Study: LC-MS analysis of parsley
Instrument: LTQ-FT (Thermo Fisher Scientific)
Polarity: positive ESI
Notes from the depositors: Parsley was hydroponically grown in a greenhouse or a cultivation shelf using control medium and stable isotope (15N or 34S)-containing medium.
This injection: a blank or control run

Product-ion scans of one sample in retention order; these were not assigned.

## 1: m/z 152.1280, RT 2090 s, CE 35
{92.0687, 0.136};{95.9192, 0.319};{106.1423, 0.112};{107.9125, 0.155};{110.0182, 0.155};{124.0647, 0.278};{125.9844, 0.192};{131.0588, 0.184};{133.9685, 1.000};{135.1315, 0.537}

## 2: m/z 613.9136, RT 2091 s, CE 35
{358.0849, 0.469};{364.2437, 1.000};{464.4039, 0.787};{532.9284, 0.676};{560.8987, 0.400};{596.1434, 0.468};{598.7094, 0.721}

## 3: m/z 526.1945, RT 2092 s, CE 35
{423.3507, 0.201};{437.0770, 0.621};{466.8389, 0.477};{480.0810, 0.161};{481.4532, 0.882};{485.2969, 0.237};{507.0140, 0.223};{507.9821, 0.910};{520.3413, 1.000}

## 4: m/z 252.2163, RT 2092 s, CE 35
{207.0293, 1.000};{210.9711, 0.139};{234.0661, 0.136}

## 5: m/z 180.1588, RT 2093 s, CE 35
{117.0432, 0.057};{120.1072, 0.081};{123.9044, 0.052};{137.9374, 0.963};{138.9812, 0.272};{151.9017, 0.086};{159.1202, 0.219};{162.0188, 0.903};{163.0107, 1.000};{168.9939, 0.056}

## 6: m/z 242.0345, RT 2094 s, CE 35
{123.1405, 0.083};{163.1172, 0.070};{178.1485, 0.049};{196.8327, 0.051};{200.9736, 1.000};{205.1414, 0.151};{206.2083, 0.047};{214.2492, 0.061};{223.0954, 0.211};{224.0119, 0.474}

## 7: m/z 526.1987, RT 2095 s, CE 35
{451.0592, 0.721};{453.8975, 0.218};{480.0497, 1.000};{487.9669, 0.556};{511.3864, 0.815}

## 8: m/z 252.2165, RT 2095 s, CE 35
{117.9384, 0.040};{151.0950, 0.066};{207.1754, 1.000};{210.8665, 0.244};{220.2026, 0.042};{228.8415, 0.060};{234.0120, 0.246};{238.0650, 0.035}

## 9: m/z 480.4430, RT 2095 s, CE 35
{395.4226, 0.372};{420.1420, 0.591};{423.7801, 0.523};{438.0362, 0.369};{438.8394, 0.945};{452.2751, 0.452};{461.9734, 0.738};{462.7903, 0.505};{463.6590, 1.000};{470.9755, 0.527}

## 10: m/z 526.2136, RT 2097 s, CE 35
{242.9783, 0.326};{356.1111, 1.000};{384.2396, 0.267};{415.0833, 0.326};{439.0862, 0.655};{441.7743, 0.298};{484.8608, 0.497};{507.0717, 0.531};{508.2252, 0.701};{512.0690, 0.287}

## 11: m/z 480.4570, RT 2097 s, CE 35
{179.9515, 0.188};{305.2071, 0.260};{383.4740, 0.188};{433.8547, 0.488};{435.1294, 0.208};{438.8109, 0.375};{448.4429, 0.235};{449.9986, 0.591};{459.7559, 0.282};{462.8842, 1.000}

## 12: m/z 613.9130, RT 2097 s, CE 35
{467.8558, 0.390};{533.1660, 0.983};{534.7125, 0.852};{541.8318, 0.390};{567.2393, 0.675};{578.0494, 1.000};{595.8830, 0.462}

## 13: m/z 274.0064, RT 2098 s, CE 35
{149.1861, 0.326};{159.1317, 0.149};{180.9308, 0.139};{210.9724, 0.161};{215.0650, 0.167};{217.2188, 0.107};{228.1211, 0.218};{233.0845, 0.149};{255.3109, 0.387};{256.2047, 1.000}

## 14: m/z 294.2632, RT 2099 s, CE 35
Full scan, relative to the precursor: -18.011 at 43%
{230.9506, 0.036};{249.1522, 1.000};{275.9779, 0.037}

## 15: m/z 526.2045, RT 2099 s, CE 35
{198.2386, 0.186};{263.0344, 0.083};{437.9377, 0.147};{485.1410, 0.162};{497.3304, 0.553};{502.7838, 0.224};{508.0377, 0.160};{509.1024, 1.000}

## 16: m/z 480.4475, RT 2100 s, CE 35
{345.0933, 0.501};{392.8071, 0.331};{399.2788, 0.255};{418.3579, 0.472};{437.0325, 0.267};{438.7868, 0.641};{443.7767, 0.405};{461.5445, 0.614};{462.3782, 0.236};{463.3412, 1.000}

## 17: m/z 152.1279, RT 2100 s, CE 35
{95.8671, 0.069};{106.1216, 0.045};{109.8901, 0.213};{110.9104, 0.099};{115.9240, 0.061};{123.9285, 0.252};{133.9768, 1.000};{134.9951, 0.637};{136.0453, 0.048}

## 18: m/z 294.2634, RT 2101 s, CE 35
{249.0858, 1.000};{276.2843, 0.040}

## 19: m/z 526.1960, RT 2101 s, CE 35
{452.9964, 0.618};{472.9678, 0.998};{482.7731, 0.957};{484.8834, 0.975};{497.5900, 1.000};{503.1093, 0.617};{507.7126, 0.659}

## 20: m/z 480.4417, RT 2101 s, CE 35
{363.1878, 0.656};{376.3972, 0.398};{396.1532, 0.751};{418.2473, 0.633};{420.8636, 0.516};{425.7646, 0.342};{433.9169, 0.428};{438.9421, 0.546};{444.1530, 0.545};{461.9391, 1.000}

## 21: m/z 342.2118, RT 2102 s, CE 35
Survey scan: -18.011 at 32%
{279.0841, 0.047};{297.1573, 1.000}

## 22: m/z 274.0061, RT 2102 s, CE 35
{144.9449, 0.316};{163.2121, 0.240};{177.2091, 0.275};{189.0915, 0.257};{203.0553, 0.197};{211.1709, 0.282};{232.9632, 0.420};{255.0672, 0.289};{256.1036, 1.000};{257.1493, 0.238}

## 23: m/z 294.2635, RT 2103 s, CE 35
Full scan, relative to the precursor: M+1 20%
{249.0569, 1.000};{276.1276, 0.064}

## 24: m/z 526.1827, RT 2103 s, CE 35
{302.0330, 0.224};{396.2545, 0.072};{451.9930, 0.127};{467.0538, 0.167};{480.5685, 0.091};{485.8889, 0.319};{498.4923, 0.147};{506.1918, 0.296};{507.9892, 1.000}

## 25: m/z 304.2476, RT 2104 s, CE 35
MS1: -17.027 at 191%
{150.0833, 0.068};{198.9102, 0.140};{241.1968, 0.131};{258.0788, 0.185};{258.9769, 0.198};{261.0729, 0.114};{262.8152, 0.914};{263.8625, 0.249};{285.9727, 1.000};{287.3342, 0.331}

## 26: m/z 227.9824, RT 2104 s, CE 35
{186.8600, 1.000};{209.0951, 0.100};{210.1236, 0.067}

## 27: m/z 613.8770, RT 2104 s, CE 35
{315.2240, 0.439};{358.1964, 0.379};{382.2585, 0.531};{498.0511, 0.230};{517.8884, 0.320};{584.6418, 0.199};{595.3124, 0.741};{596.6989, 1.000};{611.9321, 0.289}

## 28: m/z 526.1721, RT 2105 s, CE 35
{283.0828, 0.597};{479.9958, 0.335};{488.1349, 0.285};{498.1558, 1.000};{503.8065, 0.844};{507.7781, 0.395};{509.2790, 0.120};{512.9579, 0.697};{516.5136, 0.318}

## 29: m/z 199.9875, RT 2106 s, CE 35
{111.0616, 0.031};{158.9342, 1.000}

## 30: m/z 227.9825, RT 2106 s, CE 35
{186.9106, 1.000};{209.0305, 0.085};{209.9936, 0.067}

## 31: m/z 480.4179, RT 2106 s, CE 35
{305.9692, 0.413};{322.1942, 0.482};{424.7169, 1.000};{438.6757, 0.388};{441.8858, 0.600};{444.2099, 0.951};{461.8345, 0.973};{462.8503, 0.734}

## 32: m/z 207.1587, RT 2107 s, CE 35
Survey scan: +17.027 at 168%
{88.9884, 0.285};{123.0968, 0.031};{132.9136, 0.515};{145.0322, 0.359};{151.0347, 1.000};{189.0454, 0.069}

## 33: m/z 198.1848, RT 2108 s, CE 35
{69.0115, 0.388};{81.0562, 0.387};{82.9583, 1.000};{93.0328, 0.511};{94.9582, 0.476};{97.0923, 0.726};{107.0673, 0.472};{111.0481, 0.391};{121.0784, 0.412};{180.1130, 0.411}

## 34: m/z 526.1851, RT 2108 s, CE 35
{195.1622, 0.117};{497.8849, 0.117};{507.4465, 0.195};{508.1589, 0.308};{517.4819, 1.000}

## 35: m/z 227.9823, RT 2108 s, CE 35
{186.8404, 1.000};{209.0695, 0.073};{210.0329, 0.092}

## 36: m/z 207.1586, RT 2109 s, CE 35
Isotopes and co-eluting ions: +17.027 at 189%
{88.9529, 0.224};{133.0201, 0.526};{145.0052, 0.423};{150.9638, 1.000};{189.1301, 0.099}

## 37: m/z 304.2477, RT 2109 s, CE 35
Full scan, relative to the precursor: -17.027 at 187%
{162.1489, 0.042};{199.1310, 0.123};{212.8648, 0.051};{241.2792, 0.057};{254.9847, 0.036};{258.2543, 0.183};{259.0909, 0.066};{262.7944, 0.415};{286.7258, 1.000}

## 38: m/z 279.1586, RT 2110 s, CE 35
{94.9685, 0.034};{147.1239, 0.078};{149.0352, 0.296};{166.9570, 0.094};{203.9731, 0.047};{204.8701, 1.000};{219.9511, 0.031};{221.2220, 0.047};{223.0424, 0.032};{260.9026, 0.110}

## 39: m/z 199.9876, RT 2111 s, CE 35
{158.9296, 1.000}

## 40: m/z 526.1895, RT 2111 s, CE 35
{416.1934, 0.213};{479.7665, 0.647};{482.9954, 0.194};{483.8188, 0.254};{485.0876, 0.472};{487.9758, 0.526};{507.4017, 1.000};{508.2213, 0.354};{517.1458, 0.677}

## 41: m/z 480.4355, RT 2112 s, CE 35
{249.2434, 0.616};{258.0450, 0.384};{382.1789, 0.521};{418.0910, 0.241};{438.9948, 0.519};{445.0836, 0.451};{459.7932, 0.878};{462.0715, 0.355};{463.1537, 0.405};{465.2255, 1.000}

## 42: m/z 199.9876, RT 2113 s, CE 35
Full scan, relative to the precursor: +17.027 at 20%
{158.9200, 1.000}

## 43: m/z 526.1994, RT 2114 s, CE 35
{351.9725, 1.000};{367.2698, 0.263};{390.8470, 0.322};{424.0061, 0.291};{453.7748, 0.308};{480.2056, 0.260};{482.6657, 0.774};{498.6856, 0.428};{509.7506, 0.320}

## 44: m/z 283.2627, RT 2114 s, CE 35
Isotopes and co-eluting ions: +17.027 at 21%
{94.8977, 0.206};{109.1024, 0.125};{135.0396, 0.195};{149.1080, 0.139};{163.0406, 0.132};{165.0672, 0.083};{241.9247, 0.089};{247.2801, 0.363};{265.2233, 1.000};{266.9444, 0.080}

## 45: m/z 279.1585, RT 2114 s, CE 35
{148.9668, 0.368};{166.9225, 0.056};{200.9077, 0.035};{204.7890, 1.000};{221.2538, 0.062};{243.1261, 0.041};{251.1268, 0.034};{261.1227, 0.131}

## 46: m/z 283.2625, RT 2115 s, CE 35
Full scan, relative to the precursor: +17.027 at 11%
{93.0484, 0.078};{95.0268, 0.172};{96.9363, 0.071};{109.0018, 0.110};{121.0096, 0.064};{134.9305, 0.129};{149.0637, 0.116};{177.0583, 0.101};{247.2902, 0.294};{265.1858, 1.000}

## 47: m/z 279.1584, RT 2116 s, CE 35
{146.9975, 0.042};{149.0482, 0.256};{167.0927, 0.035};{203.1007, 0.031};{204.7785, 1.000};{238.0168, 0.032};{261.1154, 0.110}

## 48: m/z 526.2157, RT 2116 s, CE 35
{367.7379, 0.695};{428.1118, 0.717};{429.0981, 0.910};{466.8788, 0.446};{480.9456, 0.931};{500.8773, 0.517};{503.7676, 0.448};{506.3704, 1.000};{508.3234, 0.521};{509.0304, 0.503}

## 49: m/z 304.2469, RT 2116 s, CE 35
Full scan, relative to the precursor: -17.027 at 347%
{152.8097, 0.103};{199.2155, 0.087};{241.1003, 0.177};{258.1936, 0.165};{258.9013, 0.254};{262.9368, 0.975};{275.9969, 0.167};{280.8109, 0.305};{286.1380, 0.746};{286.9596, 1.000}

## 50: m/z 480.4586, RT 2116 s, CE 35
{256.7809, 0.081};{274.2267, 0.126};{281.0283, 0.096};{416.1308, 0.178};{433.9723, 0.203};{436.7940, 0.079};{462.1536, 1.000};{463.3095, 0.818};{464.4452, 0.268}

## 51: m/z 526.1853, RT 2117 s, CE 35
{181.0455, 0.107};{252.7845, 0.185};{283.3039, 0.163};{370.9120, 0.359};{456.9976, 0.289};{464.6854, 0.178};{497.9002, 0.191};{503.0057, 0.374};{508.2194, 1.000}

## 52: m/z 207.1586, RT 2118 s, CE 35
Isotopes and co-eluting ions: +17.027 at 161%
{88.9928, 0.231};{123.0096, 0.031};{133.0575, 0.543};{145.0321, 0.336};{151.0582, 1.000};{189.1057, 0.101}

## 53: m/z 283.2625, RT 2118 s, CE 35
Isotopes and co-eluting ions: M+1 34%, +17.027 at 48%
{94.9513, 0.236};{109.0703, 0.230};{120.9111, 0.115};{135.0539, 0.188};{149.1265, 0.158};{163.1687, 0.074};{177.0461, 0.140};{247.3134, 0.550};{265.2888, 1.000};{267.1046, 0.089}

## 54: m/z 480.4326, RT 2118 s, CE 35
{244.1574, 0.205};{419.9678, 0.165};{421.0961, 0.221};{433.9070, 0.353};{435.0334, 1.000};{451.8214, 0.184};{460.6957, 0.185};{462.0890, 0.406};{463.0772, 0.308};{471.3396, 0.265}

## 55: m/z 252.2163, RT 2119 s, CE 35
{207.1194, 1.000};{211.0062, 0.196};{224.1496, 0.041};{228.8360, 0.048};{234.1922, 0.169}

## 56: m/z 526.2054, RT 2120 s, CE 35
{273.3444, 0.306};{440.8431, 0.171};{463.0601, 0.254};{467.3114, 0.207};{480.0635, 0.342};{482.8187, 0.274};{483.7864, 0.184};{488.0908, 0.242};{508.0449, 1.000};{509.1851, 0.205}

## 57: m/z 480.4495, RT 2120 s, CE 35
{263.1352, 0.651};{342.0930, 0.268};{434.0370, 1.000};{435.8860, 0.457};{438.2481, 0.875};{439.0120, 0.775};{451.1798, 0.265};{461.7936, 0.490};{462.6886, 0.370};{470.1645, 0.354}

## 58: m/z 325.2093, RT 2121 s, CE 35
{268.0845, 0.353};{269.1522, 1.000};{279.9754, 0.046}

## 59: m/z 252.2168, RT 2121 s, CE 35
{207.0498, 1.000};{210.9609, 0.152};{228.9604, 0.077};{234.1521, 0.108};{235.0217, 0.042}

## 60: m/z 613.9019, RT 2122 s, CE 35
{359.3420, 0.210};{485.3743, 0.469};{508.7501, 0.379};{513.6159, 0.292};{542.2370, 1.000};{567.8288, 0.685};{569.4776, 0.534};{572.5740, 0.886};{595.0516, 0.262};{595.8392, 0.774}

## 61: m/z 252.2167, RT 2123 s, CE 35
{206.0804, 0.038};{207.1312, 1.000};{210.9734, 0.177};{234.0179, 0.129};{234.9797, 0.032}

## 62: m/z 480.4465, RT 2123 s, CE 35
{217.0510, 0.334};{418.3509, 0.447};{420.9356, 0.344};{441.8014, 0.226};{454.4839, 0.902};{462.3402, 1.000};{470.8566, 0.419}

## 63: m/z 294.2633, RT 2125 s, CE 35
{249.1241, 1.000}

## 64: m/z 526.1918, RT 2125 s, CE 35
{436.1953, 0.216};{443.1011, 0.472};{479.6594, 0.820};{480.2825, 0.362};{484.3981, 0.379};{487.8380, 0.348};{507.8242, 1.000};{508.8116, 0.353};{516.8116, 0.375}

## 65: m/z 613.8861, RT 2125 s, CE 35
{357.2904, 0.206};{419.3071, 0.255};{515.4139, 0.301};{519.9594, 0.385};{570.2214, 0.644};{595.8323, 1.000}

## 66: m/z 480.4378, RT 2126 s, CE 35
{211.0025, 0.307};{214.8953, 0.229};{321.0887, 0.407};{400.4879, 0.291};{407.0732, 1.000};{420.9071, 0.438};{425.2510, 0.307};{433.8336, 0.631};{461.7680, 0.856};{463.6638, 0.385}

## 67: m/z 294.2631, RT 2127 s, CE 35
{230.9489, 0.033};{249.0906, 1.000};{253.0133, 0.041}

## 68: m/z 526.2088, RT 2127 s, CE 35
{352.0518, 0.595};{424.2565, 0.384};{438.2817, 0.322};{456.2343, 0.307};{463.1887, 0.323};{470.4482, 0.345};{487.7658, 0.126};{489.8329, 0.566};{508.3292, 1.000}

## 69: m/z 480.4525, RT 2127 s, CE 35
{394.8661, 0.274};{435.0944, 1.000};{437.0197, 0.370};{443.8847, 0.280};{445.1896, 0.363};{462.1280, 0.167};{462.8494, 0.655};{465.1949, 0.177};{465.8224, 0.186};{470.8784, 0.508}

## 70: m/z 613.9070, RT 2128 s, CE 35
{223.0397, 0.388};{300.8036, 0.388};{358.0789, 0.193};{358.8316, 0.242};{466.9703, 0.696};{485.0792, 0.486};{567.8707, 0.290};{578.8990, 0.468};{596.1002, 0.649};{597.0478, 1.000}

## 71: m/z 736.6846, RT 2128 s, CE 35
{663.0858, 1.000};{718.1812, 0.363}

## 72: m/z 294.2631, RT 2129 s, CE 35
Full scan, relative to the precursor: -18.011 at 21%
{249.1252, 1.000};{276.0900, 0.046}

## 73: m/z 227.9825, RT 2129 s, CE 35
{186.8705, 1.000};{209.1703, 0.117};{210.1179, 0.089};{211.0078, 0.037}

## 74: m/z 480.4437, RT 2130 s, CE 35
{169.9748, 0.450};{368.0685, 0.821};{410.4829, 0.461};{414.7831, 0.462};{444.6789, 0.969};{448.1880, 0.610};{457.9853, 1.000};{461.5432, 0.701};{463.0157, 0.517};{471.8410, 0.718}

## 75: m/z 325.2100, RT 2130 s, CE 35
{268.1862, 0.411};{269.2020, 1.000};{278.9319, 0.046};{279.9749, 0.035}

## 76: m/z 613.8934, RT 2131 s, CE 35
{483.1447, 0.189};{534.2127, 0.245};{540.8261, 1.000};{551.1682, 0.354};{553.7927, 0.199};{595.4591, 0.891};{596.3643, 0.915};{598.8007, 0.137}

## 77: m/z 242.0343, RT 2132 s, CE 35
{102.0281, 0.059};{109.0270, 0.144};{121.1018, 0.073};{135.0347, 0.111};{149.1834, 0.155};{157.1160, 0.159};{195.0628, 0.136};{200.8569, 1.000};{205.1831, 0.226};{224.1904, 0.382}

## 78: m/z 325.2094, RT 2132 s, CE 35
{268.2708, 0.580};{269.1732, 1.000};{280.0305, 0.035}

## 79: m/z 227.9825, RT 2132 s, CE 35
{186.9352, 1.000};{209.1095, 0.176};{210.1373, 0.093}

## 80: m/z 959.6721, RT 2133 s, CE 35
{909.4194, 1.000}

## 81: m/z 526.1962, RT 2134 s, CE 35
{227.1320, 0.188};{400.0359, 0.773};{437.2073, 0.799};{438.1178, 0.257};{459.7830, 0.299};{484.8442, 0.144};{498.9407, 0.802};{507.5766, 0.549};{508.8488, 1.000}

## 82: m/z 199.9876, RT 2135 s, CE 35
{158.9415, 1.000}

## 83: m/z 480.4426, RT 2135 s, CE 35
{193.0470, 0.238};{267.1147, 0.263};{296.9879, 0.328};{326.9231, 0.282};{420.2341, 0.380};{433.9640, 0.406};{438.9193, 1.000};{462.1486, 0.491};{462.8068, 0.502};{472.4626, 0.388}

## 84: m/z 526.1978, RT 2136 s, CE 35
{174.1388, 0.122};{391.3662, 0.240};{454.3761, 0.611};{464.1376, 0.136};{467.3746, 0.088};{479.9003, 1.000};{488.2828, 0.097}

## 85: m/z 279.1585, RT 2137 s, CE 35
{94.8663, 0.081};{123.1014, 0.064};{147.0476, 0.296};{149.0063, 1.000};{166.9632, 0.087};{216.0631, 0.050};{221.1613, 0.077};{222.9507, 0.134};{237.8799, 0.054};{261.0909, 0.403}

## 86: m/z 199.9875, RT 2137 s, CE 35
{110.9738, 0.033};{158.8864, 1.000};{182.1392, 0.032}

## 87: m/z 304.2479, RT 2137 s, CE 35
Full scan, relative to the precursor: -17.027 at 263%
{199.2197, 0.080};{241.0683, 0.085};{257.9368, 0.090};{258.8571, 0.159};{262.8850, 0.438};{263.8830, 0.071};{276.2416, 0.076};{286.0641, 0.540};{286.8346, 1.000};{289.1040, 0.065}

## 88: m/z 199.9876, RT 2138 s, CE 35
{110.9065, 0.035};{158.9452, 1.000};{182.0638, 0.054}

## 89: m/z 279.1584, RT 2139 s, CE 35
{147.0496, 0.091};{148.9805, 0.290};{167.0138, 0.075};{201.0934, 0.032};{204.7827, 1.000};{261.1936, 0.144}

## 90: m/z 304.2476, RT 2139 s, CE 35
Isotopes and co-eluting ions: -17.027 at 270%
{199.0599, 0.061};{241.0799, 0.103};{246.3035, 0.047};{259.0688, 0.329};{262.9519, 0.592};{263.8175, 0.149};{269.2922, 0.093};{279.8758, 0.076};{286.1302, 0.993};{286.8912, 1.000}

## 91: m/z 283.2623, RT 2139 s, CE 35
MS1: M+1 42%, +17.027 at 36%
{94.9650, 0.303};{109.0395, 0.168};{121.1102, 0.146};{135.0296, 0.167};{149.1107, 0.228};{165.0420, 0.103};{191.1931, 0.088};{241.8429, 0.105};{247.1620, 0.429};{265.1683, 1.000}

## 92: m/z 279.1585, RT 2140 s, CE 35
{147.0642, 0.106};{148.9380, 0.262};{166.8310, 0.089};{201.1163, 0.032};{204.8737, 1.000};{221.2427, 0.057};{261.1479, 0.180}

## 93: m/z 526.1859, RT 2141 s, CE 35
{274.2999, 0.146};{300.8813, 0.134};{355.1279, 0.118};{360.9793, 0.183};{479.8276, 0.302};{485.2675, 0.217};{487.9153, 0.342};{489.7263, 0.618};{507.9609, 1.000};{515.4582, 0.100}

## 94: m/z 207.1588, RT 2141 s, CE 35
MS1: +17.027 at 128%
{88.9714, 0.264};{133.0073, 0.484};{145.0975, 0.313};{151.0340, 1.000};{165.9858, 0.052};{189.0876, 0.081}

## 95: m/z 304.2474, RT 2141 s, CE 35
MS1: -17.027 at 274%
{169.1049, 0.048};{186.0272, 0.077};{241.1134, 0.430};{244.9857, 0.041};{257.9022, 0.136};{262.9700, 0.677};{263.8127, 0.050};{280.8350, 0.107};{286.0290, 0.779};{286.9492, 1.000}

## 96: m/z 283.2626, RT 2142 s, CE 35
{95.0138, 0.202};{108.9953, 0.198};{121.0742, 0.114};{135.0363, 0.232};{148.9965, 0.155};{163.1314, 0.134};{177.0743, 0.100};{247.2541, 0.615};{265.1017, 1.000};{267.0758, 0.091}

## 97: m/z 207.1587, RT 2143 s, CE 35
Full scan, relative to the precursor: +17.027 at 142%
{89.0297, 0.170};{133.0290, 0.479};{144.9534, 0.372};{150.9899, 1.000};{189.1277, 0.072}

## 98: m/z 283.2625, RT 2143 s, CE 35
{95.0231, 0.202};{109.0083, 0.244};{123.0249, 0.084};{135.1577, 0.146};{149.0658, 0.158};{163.0654, 0.111};{177.1422, 0.093};{237.0845, 0.069};{247.3110, 0.463};{265.1848, 1.000}

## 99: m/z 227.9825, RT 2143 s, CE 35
{186.9334, 1.000};{209.1126, 0.097};{210.1165, 0.121}

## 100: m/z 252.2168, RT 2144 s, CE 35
{207.1338, 1.000};{210.9707, 0.210};{217.2493, 0.031};{228.8975, 0.050};{234.0574, 0.138};{234.9894, 0.033}

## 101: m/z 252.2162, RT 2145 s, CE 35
{206.9958, 1.000};{210.9498, 0.136};{234.0806, 0.114}

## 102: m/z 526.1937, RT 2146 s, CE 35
{212.2025, 0.262};{428.2302, 0.228};{431.7861, 0.108};{481.7459, 0.183};{484.2922, 0.250};{489.5167, 0.054};{508.2333, 0.262};{516.8020, 1.000}

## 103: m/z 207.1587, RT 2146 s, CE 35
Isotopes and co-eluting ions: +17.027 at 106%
{88.9915, 0.185};{132.9391, 0.491};{145.0085, 0.308};{151.0602, 1.000};{189.1057, 0.069}

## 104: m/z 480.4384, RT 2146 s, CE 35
{258.8627, 0.167};{319.9941, 0.172};{335.9246, 0.191};{421.0031, 0.342};{435.0922, 0.321};{436.9346, 0.231};{440.1301, 0.105};{444.8339, 0.149};{462.0723, 1.000};{463.1468, 0.228}

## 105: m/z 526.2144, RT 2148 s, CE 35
{411.9072, 1.000};{420.1956, 0.293};{429.8114, 0.481};{437.9483, 0.375};{451.1400, 0.728};{464.6709, 0.431};{468.0928, 0.259};{487.9915, 0.259};{490.0737, 0.345};{497.6803, 0.602}

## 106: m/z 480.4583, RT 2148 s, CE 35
{206.8840, 0.248};{310.2942, 0.285};{321.2495, 0.317};{398.1674, 0.429};{417.8512, 0.392};{423.8950, 0.477};{435.6828, 0.379};{439.1383, 0.539};{462.2153, 0.776};{463.0435, 1.000}

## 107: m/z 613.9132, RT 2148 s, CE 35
{357.2670, 0.927};{530.9728, 0.461};{533.4080, 0.578};{556.1572, 0.317};{564.7531, 0.375};{567.9688, 1.000};{586.3480, 0.289};{595.8362, 0.803}

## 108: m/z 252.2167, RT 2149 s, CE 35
{188.9749, 0.031};{207.1124, 1.000};{210.8092, 0.283};{223.9170, 0.044};{234.1272, 0.094};{235.1037, 0.045}

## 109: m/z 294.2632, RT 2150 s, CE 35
{248.9788, 1.000};{252.7424, 0.031};{276.0656, 0.039}

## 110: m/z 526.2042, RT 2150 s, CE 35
{248.1440, 0.863};{274.2039, 0.238};{410.0916, 0.605};{435.8007, 0.281};{480.6899, 1.000};{482.6866, 0.297};{485.1667, 0.391};{497.4072, 0.435};{499.9399, 0.261}

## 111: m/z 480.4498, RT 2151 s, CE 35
{292.1092, 0.263};{350.0823, 0.292};{382.3131, 0.267};{398.3920, 0.605};{433.7881, 0.603};{439.1848, 0.655};{445.1219, 0.160};{451.3198, 0.636};{462.0011, 0.306};{462.9941, 1.000}

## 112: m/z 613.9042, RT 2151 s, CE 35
{485.0577, 0.197};{512.2227, 0.219};{572.8575, 0.278};{585.2850, 0.237};{595.7806, 1.000}

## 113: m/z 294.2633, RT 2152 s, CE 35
{249.1629, 1.000};{276.0892, 0.052}

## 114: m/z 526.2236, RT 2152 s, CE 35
{399.9039, 0.203};{410.1488, 0.355};{420.3215, 0.180};{421.3697, 0.521};{469.7316, 0.269};{480.0739, 1.000};{490.9100, 0.382};{508.3277, 0.904};{516.8126, 0.474}

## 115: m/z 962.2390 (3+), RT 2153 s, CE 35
{832.7524, 1.000}

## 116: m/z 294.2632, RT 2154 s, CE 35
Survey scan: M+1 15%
{248.9825, 1.000};{276.8101, 0.030}

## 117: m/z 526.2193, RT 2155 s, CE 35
{350.0488, 0.400};{461.8571, 0.376};{467.4085, 0.609};{484.5223, 1.000};{490.2131, 0.367};{506.9388, 0.344};{508.0150, 0.843};{509.5556, 0.760};{517.3169, 0.428}

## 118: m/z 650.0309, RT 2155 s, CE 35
{392.0625, 0.896};{446.9738, 0.417};{533.5023, 0.778};{536.9101, 1.000};{567.3723, 0.225};{639.3918, 0.476}
